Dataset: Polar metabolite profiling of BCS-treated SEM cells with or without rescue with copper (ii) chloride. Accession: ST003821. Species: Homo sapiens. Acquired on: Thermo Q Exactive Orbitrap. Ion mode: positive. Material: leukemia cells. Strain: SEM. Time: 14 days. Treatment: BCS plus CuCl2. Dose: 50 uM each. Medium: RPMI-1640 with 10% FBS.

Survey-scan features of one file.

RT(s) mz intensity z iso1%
598 475.094 2.4e6 1 19
598 98.984 1.0e6 - -
600 527.051 2.3e6 1 23
604 130.050 4.1e6 - -
604 144.982 2.1e6 1 5
604 263.087 1.1e6 1 13
604 250.092 1.1e6 1 11
606 205.082 1.3e6 1 8
607 166.071 2.7e7 1 5
609 245.113 9.6e5 - -
610 138.055 8.6e5 - -
612 428.035 3.5e6 1 11
613 189.196 3.6e6 - -
615 608.088 6.5e6 1 21
615 204.087 3.4e6 1 7
615 340.027 1.8e6 1 11
615 138.055 1.6e6 1 10
616 630.067 1.3e6 1 22
624 249.045 1.6e6 - -
624 275.087 1.6e6 1 10
625 131.118 3.0e6 1 8
628 114.091 1.8e6 - -
628 88.112 1.3e6 - -
633 263.124 1.1e6 1 13
637 207.061 3.2e6 1 7
639 128.034 3.1e6 1 5
639 335.073 1.2e6 1 9
640 234.077 9.4e5 1 8
642 203.053 9.5e6 1 6
642 244.079 1.6e6 1 11
660 261.072 1.7e6 1 9
661 231.011 1.2e6 1 7
667 405.008 3.3e6 1 9
667 291.130 2.5e6 1 11
667 584.087 2.0e6 1 20
669 136.062 1.9e6 - -
669 422.035 9.4e5 1 10
670 508.002 2.0e7 1 12
670 212.095 1.5e7 1 7
670 529.972 8.2e6 1 25
670 570.997 3.0e6 1 26
670 589.008 8.5e5 1 25
673 136.062 2.0e6 1 7
675 149.023 2.2e6 - -
676 177.051 1.9e6 1 5
676 134.045 1.6e6 1 5
679 149.023 2.0e6 - -
679 199.033 1.1e6 1 6
687 277.103 1.5e6 1 12
688 149.023 2.0e6 - -
690 305.097 1.9e6 1 12
691 327.079 1.5e6 1 12
694 242.642 2.2e6 2 24
697 165.088 1.5e6 - -
710 307.076 1.1e6 1 10
714 136.062 1.1e6 - -
716 619.162 9.6e5 1 18
717 165.088 2.1e6 - -
719 156.077 1.1e6 - -
729 502.002 2.4e6 1 10
731 484.975 3.3e6 1 11
731 506.944 1.3e6 1 27
732 165.088 2.2e6 - -
735 149.023 2.2e6 - -
735 215.016 1.2e6 1 6
740 165.088 2.9e6 - -
740 156.077 1.5e6 - -
749 483.991 2.0e6 1 10
749 505.959 8.7e5 - -
757 188.176 1.2e6 1 10
766 165.088 4.8e6 - -
766 149.023 2.1e6 - -
771 116.071 9.5e5 1 5
772 133.097 1.5e6 1 6
774 149.023 2.0e6 - -
787 149.023 2.2e6 - -
787 523.998 1.8e6 1 11
792 149.023 2.2e6 - -
793 161.128 1.1e6 1 9
795 165.088 5.8e6 - -
806 149.023 2.3e6 - -
830 165.088 6.6e6 - -
830 156.077 3.3e6 1 6
833 147.113 1.9e6 - -
835 322.076 1.7e7 1 12
835 344.057 1.5e7 1 12
835 360.032 2.8e6 1 12
835 665.126 2.4e6 1 25
835 304.066 1.7e6 1 13
838 147.113 2.3e6 1 5
838 130.086 1.6e6 1 6
839 155.127 9.3e6 - -
839 137.103 4.9e6 - -
857 149.023 2.2e6 - -
869 158.092 9.1e5 - -
871 175.119 8.7e7 1 7
872 185.127 3.4e7 1 0
872 176.116 1.2e6 - -
876 184.124 1.6e6 - -
909 149.023 2.2e6 - -
937 171.149 1.4e6 - -
941 149.023 2.2e6 - -
944 165.088 3.7e6 - -
950 149.023 2.4e6 - -
961 165.088 3.0e6 - -
966 171.149 1.4e6 - -
981 149.023 2.2e6 - -
986 88.076 1.0e6 1 5
996 165.088 1.9e6 - -
1016 149.023 2.0e6 - -
1095 149.023 2.2e6 - -
1105 128.947 2.4e6 - -
1105 234.077 9.2e5 - -
1108 128.957 4.6e6 - -
1108 128.959 2.8e6 - -
1108 685.823 1.9e6 1 18
1108 612.833 1.5e6 - -
1108 694.841 1.2e6 1 14
1108 466.855 1.1e6 - -
1108 128.961 1.0e6 - -
1109 208.938 8.9e6 - -
1109 530.828 6.1e6 - -
1109 129.957 4.8e6 - -
1109 235.921 2.8e6 - -
1109 130.958 2.8e6 - -
1109 398.883 2.2e6 - -
1109 354.894 2.1e6 - -
1109 665.817 2.0e6 - -
1109 674.831 1.4e6 1 15
1109 948.759 1.0e6 - -
1109 645.808 9.9e5 - -
1109 937.774 9.4e5 - -
1109 128.946 9.3e5 - -
1111 402.881 1.1e7 - -
1111 296.917 8.4e6 1 5
1111 614.806 5.2e6 1 9
1111 658.771 4.7e6 1 8
1111 380.898 3.5e6 1 6
1111 720.770 2.9e6 1 9
1111 804.752 2.1e6 1 15
1111 844.767 1.7e6 1 16
1111 623.824 1.7e6 1 19
1111 539.847 1.5e6 - -
1111 581.836 1.5e6 - -
1111 698.760 1.4e6 1 12
1111 634.815 1.4e6 - -
1111 499.827 1.4e6 - -
1111 466.839 1.3e6 - -
1111 742.753 1.3e6 - -
1111 435.853 1.2e6 - -
1111 833.781 1.2e6 1 18
1111 519.838 1.2e6 - -
1111 274.935 1.0e6 - -
1111 687.796 9.9e5 - -
1112 168.946 4.3e7 - -
1112 318.899 1.6e7 1 3
1112 552.811 1.2e7 1 6
1112 252.928 7.0e6 1 2
1112 508.845 6.8e6 1 10
1112 486.863 6.8e6 1 7
1112 654.826 6.1e6 1 10
1112 548.866 3.9e6 1 7
1112 698.787 3.9e6 1 9
1112 716.824 3.8e6 1 13
1112 822.789 3.0e6 1 15
1112 212.936 2.4e6 - -
1112 884.787 2.4e6 1 15
1112 707.805 1.8e6 - -
1112 780.796 1.7e6 1 15
1112 968.770 1.7e6 1 21
1112 928.754 1.6e6 1 12
1112 864.777 1.4e6 - -
1112 826.735 1.3e6 - -
1112 605.791 1.2e6 - -
1112 561.826 1.1e6 - -
1112 603.819 1.1e6 - -
1112 778.822 8.7e5 - -
1114 128.953 4.2e8 - -
1114 234.917 1.1e8 - -
1114 274.910 1.1e8 1 2
1114 340.880 5.4e7 1 3
1114 380.873 3.6e7 1 4
1114 446.845 2.8e7 1 5
1114 486.838 1.4e7 1 6
1114 424.863 1.2e7 1 6
1114 570.844 6.5e6 1 10
1114 592.827 6.3e6 1 9
1114 358.891 5.7e6 1 4
1114 592.801 4.6e6 1 8
1114 314.902 4.4e6 - -
1114 738.807 3.4e6 1 14
1114 800.806 3.0e6 1 12
1114 906.771 2.8e6 - -
1114 760.785 2.2e6 1 13
1114 420.866 2.2e6 - -
1114 601.846 1.9e6 - -
1114 769.804 1.8e6 - -
1114 791.787 1.7e6 - -
1114 764.730 1.7e6 - -
1114 236.922 1.4e6 - -
